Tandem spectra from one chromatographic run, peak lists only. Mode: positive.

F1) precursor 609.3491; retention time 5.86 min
30-100% | 180.1079, 303.1800
10-30% | 181.1108, 304.1835
0-10% | 124.0799, 164.0754, 182.0865, 287.1470, 301.1653, 305.1872, 317.1577, 359.2039, 484.2590, 486.2804

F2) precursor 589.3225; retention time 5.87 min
30-100% | 299.1506, 299.1861, 300.1911
10-30% | 146.0652, 155.0746, 166.0908, 168.1040, 180.1090, 255.1955, 271.1521, 297.1401, 311.1523, 315.1468, 343.1743, 344.1832, 404.2081, 419.2375, 420.2433, 464.2285, 465.2395, 466.2428
0-10% | 423.2591

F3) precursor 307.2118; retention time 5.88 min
30-100% | 122.1007, 182.1235
10-30% | 164.1118, 180.1062, 183.1279, 247.1872
0-10% | 105.0740, 108.0837, 120.0856, 123.1045, 126.0964, 136.0776, 136.1168, 164.0735, 181.1097

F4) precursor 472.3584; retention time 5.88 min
30-100% | 121.1066, 161.1389, 168.1073, 180.1091, 255.2189, 273.2279, 287.1489, 345.1520, 347.1708
10-30% | 105.0737, 135.0829, 154.0989, 159.1220, 180.0528, 181.1068, 272.1229, 304.1789, 329.1565, 330.1397, 412.3317, 429.2675, 443.3308

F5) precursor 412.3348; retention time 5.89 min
30-100% | 137.0657, 139.0550, 180.1079
10-30% | 107.0874, 119.0896, 123.0486, 135.1254, 147.0504, 166.0937, 168.1093, 187.1212, 196.1308, 198.1477, 202.0997, 216.0752, 217.1274, 230.1863, 233.0943, 289.1659, 323.2063, 410.2415, 410.2894

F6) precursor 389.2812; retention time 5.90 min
30-100% | 147.1225, 157.1039, 355.2720, 387.3417
10-30% | 133.1034, 145.1064, 147.0521, 159.1216, 161.1336, 168.1109, 180.1035, 211.1552, 213.1725, 225.1684, 274.2263, 287.1495, 292.2365, 337.2650, 356.2799, 373.2225, 373.2886, 386.3378

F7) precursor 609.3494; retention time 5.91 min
30-100% | 180.1079, 303.1804
10-30% | 181.1107, 304.1828
0-10% | 124.0800

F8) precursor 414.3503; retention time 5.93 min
30-100% | 137.0666, 166.0903, 168.1103, 414.3495
10-30% | 107.0536, 107.0875, 112.0790, 130.0877, 131.0914, 139.0560, 155.0935, 161.1379, 163.0489, 180.1063, 181.1071, 230.1245, 233.1118, 246.1513, 255.2174, 263.0512, 273.2311, 377.2388

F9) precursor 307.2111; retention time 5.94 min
30-100% | 122.1003, 180.1077, 182.1229
10-30% | 120.0845, 121.0923, 126.0948, 136.0802, 164.1123, 183.1279, 247.1875
0-10% | 105.0735, 108.0838, 110.0646, 119.0901, 123.1058, 136.1165, 138.0951, 146.1030, 164.0748, 165.0964, 181.1085, 248.1914

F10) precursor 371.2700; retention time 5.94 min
30-100% | 110.0750, 119.0896, 126.0951, 145.1053, 147.1218, 152.0714, 156.0843, 157.1045, 168.1064, 169.1074, 177.0937, 180.1059, 192.1062, 197.1370, 213.1301, 216.2017, 227.1614, 269.1727, 281.0996, 310.1660, 315.1964, 355.2718

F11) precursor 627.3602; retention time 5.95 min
30-100% | 166.0935, 168.1073, 180.1073, 275.1828, 291.1794, 292.1826, 293.1932, 301.1627, 303.1805, 329.1570, 377.1825, 466.2535, 468.2622
10-30% | 126.0940, 150.0966, 287.1541, 289.1626, 359.1717, 378.1908, 484.2559, 502.2750, 593.3533

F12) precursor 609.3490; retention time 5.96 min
30-100% | 180.1075, 303.1809
10-30% | 181.1115
0-10% | 124.0794, 182.0849, 304.1846, 305.1905, 317.1607, 347.1718

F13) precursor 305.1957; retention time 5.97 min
30-100% | 122.1005, 164.0758, 180.1080, 182.1231
10-30% | 120.0838, 123.1034, 126.0974, 136.0800, 136.1194, 138.0962, 153.0241, 164.1120, 181.1114, 247.1860
0-10% | 91.0582, 108.0875, 110.0992, 121.0914, 151.0819, 175.1193, 245.1676, 285.1330

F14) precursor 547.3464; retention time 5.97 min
30-100% | 299.1853
10-30% | 300.1884, 423.2640, 547.3511
0-10% | 180.1068, 298.1773, 301.1921, 422.2573, 424.2652, 545.3559

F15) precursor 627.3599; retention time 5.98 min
30-100% | 150.0960, 168.1059, 180.1073, 275.1841, 291.1800, 377.1805, 468.2655, 593.3510
10-30% | 130.0706, 166.0906, 176.1145, 181.1099, 273.1681, 276.1876, 289.1564, 292.1826, 293.1958, 294.2000, 303.1819, 329.1611, 329.1982, 484.2564

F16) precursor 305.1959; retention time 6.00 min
30-100% | 122.1002, 136.0794, 164.0740, 180.1076, 182.1230
10-30% | 108.0848, 120.0853, 134.1017, 164.1109, 247.1886
0-10% | 110.0711, 110.1003, 121.0929, 126.0943, 136.1140, 138.0954, 162.0960, 165.0840, 177.0592, 178.0633, 181.1123, 183.1260

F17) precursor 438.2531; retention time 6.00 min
30-100% | 130.0691
10-30% | 126.0952, 131.0741, 180.1081, 251.1258, 291.1780
0-10% | 103.0587, 105.0741, 145.1069, 149.0664, 166.0912, 167.0966, 168.1064, 182.1223, 184.1021, 197.1347, 207.1162, 295.1488, 309.1892, 311.1464, 334.1533, 344.1892

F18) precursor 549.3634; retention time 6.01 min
30-100% | 299.1859, 300.1940
10-30% | 301.1969, 424.2747, 425.2813, 549.3640
0-10% | 426.2862

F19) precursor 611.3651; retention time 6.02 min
30-100% | 180.1076
10-30% | 181.1112, 303.1798
0-10% | 304.1816, 305.1957

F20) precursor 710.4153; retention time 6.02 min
30-100% | 585.3254, 710.4144
10-30% | 180.1084, 583.3648, 586.3315, 708.4534
0-10% | 166.0909, 181.1124, 293.1398, 301.1622, 343.1763, 400.2167, 415.2040, 418.2271, 458.2802, 459.2251, 460.2347, 584.3242, 584.3801, 586.4108, 587.3294, 708.4170

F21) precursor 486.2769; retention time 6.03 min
30-100% | 152.0749, 168.1065, 180.1074, 194.0870
10-30% | 166.0912, 181.1105, 430.3446
0-10% | 122.0999, 150.0959, 153.0817, 169.1112, 178.1289, 195.0916, 271.2163, 273.2308, 275.1855, 293.1970, 331.1805, 381.2912, 412.3374, 428.3262, 472.3514

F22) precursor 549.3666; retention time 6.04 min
30-100% | 299.1871, 300.1956, 301.1971, 549.3649
10-30% | 424.2744, 425.2820
0-10% | 426.2856

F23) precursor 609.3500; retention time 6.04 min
30-100% | 180.1078, 303.1805
10-30% | 181.1106, 484.2612
0-10% | 124.0794, 164.0754, 182.0865, 287.1487, 304.1844, 485.2625

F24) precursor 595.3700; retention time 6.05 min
30-100% | 344.1841, 345.1925, 470.2810, 593.3538, 595.3682
10-30% | 180.1090, 300.1908, 301.1637, 343.1766, 346.1943, 467.2524, 468.2630, 469.2717, 471.2840
0-10% | 166.0928, 168.1050, 289.1676, 299.1849, 300.1518, 466.2523, 470.3623, 472.2820

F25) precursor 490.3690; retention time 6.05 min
30-100% | 161.1369, 180.1072, 255.2198, 273.2305, 412.3361, 430.3434, 431.3530
10-30% | 135.1205, 147.0860, 147.1238, 149.0989, 168.1071, 181.1113, 188.1572, 199.1546, 215.1825, 271.2121, 274.2354, 383.3058, 413.3385, 488.3399, 490.3717

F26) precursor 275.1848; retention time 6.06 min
30-100% | 125.0899, 136.0816, 138.0957, 164.0751, 197.1140, 212.1332, 225.1463, 226.1537, 227.1633, 241.1771, 255.1929, 271.1536, 272.1594
10-30% | 122.1004, 136.1140, 162.0987, 180.1073, 187.0734, 209.1254, 239.1612, 240.1701, 242.1846

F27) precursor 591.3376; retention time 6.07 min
30-100% | 299.1491, 466.2502
10-30% | 467.2531, 591.3381
0-10% | 300.1518, 464.2329, 465.2392, 468.2564

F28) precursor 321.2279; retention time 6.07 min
30-100% | 136.1163, 196.1392
10-30% | 137.1189, 178.1276, 197.1430, 261.2035
0-10% | 108.0841, 119.0888, 126.0958, 150.1325

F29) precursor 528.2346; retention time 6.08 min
30-100% | 166.0914, 180.1080, 343.1202, 385.1359, 403.1450, 403.2013, 468.2094, 528.2318
10-30% | 124.0791, 135.1250, 167.0950, 168.1069, 187.1155, 238.0615, 238.1111, 325.1088, 344.1254, 345.1279, 404.1529, 404.2037, 450.1983, 469.2129

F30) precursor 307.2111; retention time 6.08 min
30-100% | 122.1006, 182.1231
10-30% | 164.1115, 180.1078, 183.1271, 247.1864
0-10% | 107.0792, 120.0861, 123.1045, 126.0940, 136.1166, 138.0936, 161.1341, 162.0937, 164.0755, 165.1145, 166.0932, 181.1101, 248.1917

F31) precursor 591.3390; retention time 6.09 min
30-100% | 299.1492, 466.2500
10-30% | 467.2525, 591.3376
0-10% | 300.1518, 468.2553

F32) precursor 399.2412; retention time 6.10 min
30-100% | 168.1075
10-30% | 107.0528, 108.0846, 150.0961, 274.1518, 293.1952
0-10% | 169.1104, 275.1839

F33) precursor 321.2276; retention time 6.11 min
30-100% | 136.1160, 178.1275, 196.1385
10-30% | 93.0740, 119.0881, 124.1113, 134.1009, 137.1181, 194.1251, 261.2042
0-10% | 117.0737, 123.0554, 132.0674, 138.0913, 145.0688, 149.0986, 180.1062, 194.0536, 196.1035, 197.1418, 237.1133, 247.1467

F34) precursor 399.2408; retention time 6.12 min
30-100% | 168.1071
10-30% | 107.0527, 108.0844, 150.0959, 274.1520, 293.1948
0-10% | 169.1097, 233.1714, 275.1830

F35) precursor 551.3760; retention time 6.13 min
30-100% | 301.2005, 426.2896, 551.3779
10-30% | 300.1921, 427.2922
0-10% | 299.1848, 302.2032, 428.2947

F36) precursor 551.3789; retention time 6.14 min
30-100% | 301.2016, 426.2906, 551.3792
10-30% | 300.1926, 302.2039, 427.2926

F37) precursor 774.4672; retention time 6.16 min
30-100% | 357.1917, 649.3811, 774.4666
10-30% | 180.1077, 358.1953, 482.2800, 650.3844
0-10% | 155.0744, 296.1354, 303.1795, 345.1938, 359.1967, 411.2390, 470.2774, 483.2800, 484.2863, 651.3883

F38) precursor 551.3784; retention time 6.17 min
30-100% | 300.1924, 301.2007, 426.2893, 551.3780
10-30% | 299.1849, 302.2037, 427.2927
0-10% | 166.0896, 425.2785, 428.2953, 549.3610

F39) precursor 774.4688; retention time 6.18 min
30-100% | 180.1074, 357.1930, 482.2850, 649.3807, 774.4671
10-30% | 155.0747, 181.1115, 286.1571, 287.1512, 296.1415, 303.1806, 345.1920, 358.1942, 411.2456, 466.2309, 467.2360, 470.2820, 471.2831, 483.2880, 595.3798, 649.4448, 650.3846

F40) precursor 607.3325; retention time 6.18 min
30-100% | 180.1075, 299.1484, 301.1643, 464.2332, 465.2397, 466.2465, 589.3221
10-30% | 303.1796, 341.2015, 348.2162, 349.2202, 392.2079, 406.2258, 421.2470, 467.2506, 590.3223
0-10% | 300.1494, 302.1676, 346.2039, 463.2233, 571.3068, 605.3495

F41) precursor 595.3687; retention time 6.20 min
30-100% | 345.1910, 467.2520, 470.2792, 471.2856, 595.3660
10-30% | 180.1062, 299.1481, 300.1499, 344.1811, 346.1928, 466.2459, 468.2589, 593.3457
0-10% | 126.0943, 166.0912, 168.1070, 299.1819, 301.1597, 303.1769, 343.1722, 469.2615, 472.2874

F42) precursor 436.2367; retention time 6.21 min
30-100% | 130.0691, 144.0477
10-30% | 126.0948, 145.0520, 166.0914, 168.1065, 180.1080, 291.1788, 311.1476
0-10% | 84.0986, 116.0529, 131.0736, 251.1237, 259.1514, 269.1140, 273.2154, 293.1363, 312.1509, 316.0096, 325.1159, 391.2202, 415.3486

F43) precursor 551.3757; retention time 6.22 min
30-100% | 299.1844, 300.1918, 301.1992, 426.2878, 551.3768
10-30% | 302.2011, 425.2795, 427.2921, 549.3618
0-10% | 126.0945, 180.1062, 424.2717

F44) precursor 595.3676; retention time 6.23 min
30-100% | 345.1916, 470.2799, 471.2805, 595.3664
10-30% | 166.0898, 180.1060, 300.1496, 344.1838, 346.1958, 467.2520, 468.2592, 469.2570, 593.3484
0-10% | 181.1084, 237.1922, 265.1893, 299.1483, 300.1843, 303.1783, 343.1765, 466.2518, 592.3361

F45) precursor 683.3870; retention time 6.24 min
30-100% | 194.1221, 266.1087, 303.1776
10-30% | 168.1080, 180.1066, 204.1066, 220.1024, 267.1129, 293.1940, 319.2115, 391.1961
0-10% | 126.0951, 195.1239, 205.1111, 247.1523, 248.0981, 250.1139, 268.1248, 304.1791, 345.1868, 470.2795, 595.3661

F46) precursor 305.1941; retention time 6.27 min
30-100% | 180.1055
10-30% | 120.0849, 121.0946, 122.1007, 126.0956, 136.0811, 138.0971, 162.0987, 164.0744, 166.0897, 181.1118, 182.1217
0-10% | 108.0828, 119.0875, 134.1024, 137.0787, 147.1183, 175.1568, 182.0860, 201.1718, 245.1678, 305.1967

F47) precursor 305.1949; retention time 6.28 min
30-100% | 180.1070
10-30% | 120.0835, 122.1008, 136.0802, 138.0960, 164.0727, 166.0880, 182.1230
0-10% | 106.0700, 108.0833, 121.0913, 123.1010, 126.0957, 134.1011, 162.0991, 164.1060, 181.1084, 182.0806, 245.1691, 273.1625, 291.1744, 301.1635

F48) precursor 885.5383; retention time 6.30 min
30-100% | 343.1760, 468.2629, 760.4506, 885.5402
10-30% | 155.0739, 344.1767, 469.2649, 591.3345, 593.3487, 594.3570, 761.4537, 883.5220
0-10% | 126.0912, 180.1067, 345.1832, 466.2500, 592.3419, 595.3647, 635.3600, 758.4341, 759.4421, 762.4526

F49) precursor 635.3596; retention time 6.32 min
30-100% | 331.1727
10-30% | 168.1063, 180.1072, 202.0890, 203.0917, 206.0833, 315.1771, 327.1758, 329.1583, 332.1786, 635.3613
0-10% | 133.0728, 164.0728, 204.0694, 299.1731, 302.1686, 303.1851, 343.1728, 344.1824, 347.1734, 492.1851, 510.1940

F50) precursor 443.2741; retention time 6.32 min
30-100% | 343.1756
10-30% | 126.0963, 150.1019, 163.1114, 168.1085, 180.1067, 181.1092, 301.1623, 344.1788
0-10% | 107.0536, 124.0779, 133.1041, 143.0913, 165.1013, 207.1416, 211.1542, 252.1247, 258.1220, 266.1251, 283.1511, 283.2078, 343.2484

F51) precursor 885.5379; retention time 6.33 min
30-100% | 343.1761, 468.2637, 760.4523, 885.5405
10-30% | 180.1076, 344.1797, 466.2447, 469.2709, 591.3354, 593.3510, 594.3547, 761.4535, 883.5254
0-10% | 155.0728, 168.1096, 465.2460, 595.3605, 633.3531, 635.3627, 758.4344, 759.4327, 882.5170

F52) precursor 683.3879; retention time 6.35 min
30-100% | 194.1237, 266.1105, 303.1792
10-30% | 180.1087, 204.1077, 220.1013, 267.1153, 304.1849, 319.2112, 391.1957
0-10% | 126.0936, 168.1079, 192.1069, 222.1166, 248.0958, 268.1186, 293.1937, 305.1926, 320.2191, 345.1916, 392.2067, 595.3695

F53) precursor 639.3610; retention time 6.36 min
30-100% | 180.1076, 347.1718
10-30% | 181.1105
0-10% | 168.0705, 348.1744, 470.2810

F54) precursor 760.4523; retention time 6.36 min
30-100% | 343.1766, 760.4517
10-30% | 344.1805, 468.2647
0-10% | 180.1062, 345.1816, 469.2669

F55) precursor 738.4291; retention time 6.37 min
30-100% | 180.1078
10-30% | 181.1097, 305.1944, 434.2420
0-10% | 293.1935, 309.1557, 435.2447

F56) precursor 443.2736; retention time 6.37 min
30-100% | 168.1063, 180.1065, 343.1744, 344.1780
10-30% | 108.0864, 126.0957, 133.1032, 150.0983, 159.1232, 161.1366, 345.1841
0-10% | 105.0715, 146.1090, 151.0816, 152.0742, 164.0749, 166.0922, 169.1099, 193.1111, 213.1689, 246.1073, 346.2567

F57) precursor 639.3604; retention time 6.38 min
30-100% | 180.1075, 347.1711
10-30% | 181.1108
0-10% | 168.0703, 348.1744, 470.2789

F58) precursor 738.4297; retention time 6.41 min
30-100% | 180.1074
10-30% | 181.1109, 305.1953, 434.2419
0-10% | 155.0739, 309.1549, 323.1483, 435.2442

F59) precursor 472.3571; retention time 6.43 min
30-100% | 119.0885, 135.0822, 154.0648, 161.1364, 163.1510, 180.1080, 187.1549, 203.1848, 205.1669, 206.0989, 251.1186, 269.1324, 270.1372, 301.1674, 345.1890
10-30% | 116.0740, 145.1073, 181.1071, 189.1686, 201.1703, 255.2184, 344.1991

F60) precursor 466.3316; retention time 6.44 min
30-100% | 159.1222, 227.1492, 319.2513, 337.2636, 412.2992
10-30% | 117.0732, 133.1064, 145.1050, 158.0864, 160.0805, 171.1230, 180.1062, 185.1356, 189.1691, 199.1534, 209.1397, 211.1530, 213.1705, 225.1715, 227.1863, 229.1626, 413.3032

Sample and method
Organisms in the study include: Homo sapiens, Rattus norvegicus
Mass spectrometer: maXis
Preparation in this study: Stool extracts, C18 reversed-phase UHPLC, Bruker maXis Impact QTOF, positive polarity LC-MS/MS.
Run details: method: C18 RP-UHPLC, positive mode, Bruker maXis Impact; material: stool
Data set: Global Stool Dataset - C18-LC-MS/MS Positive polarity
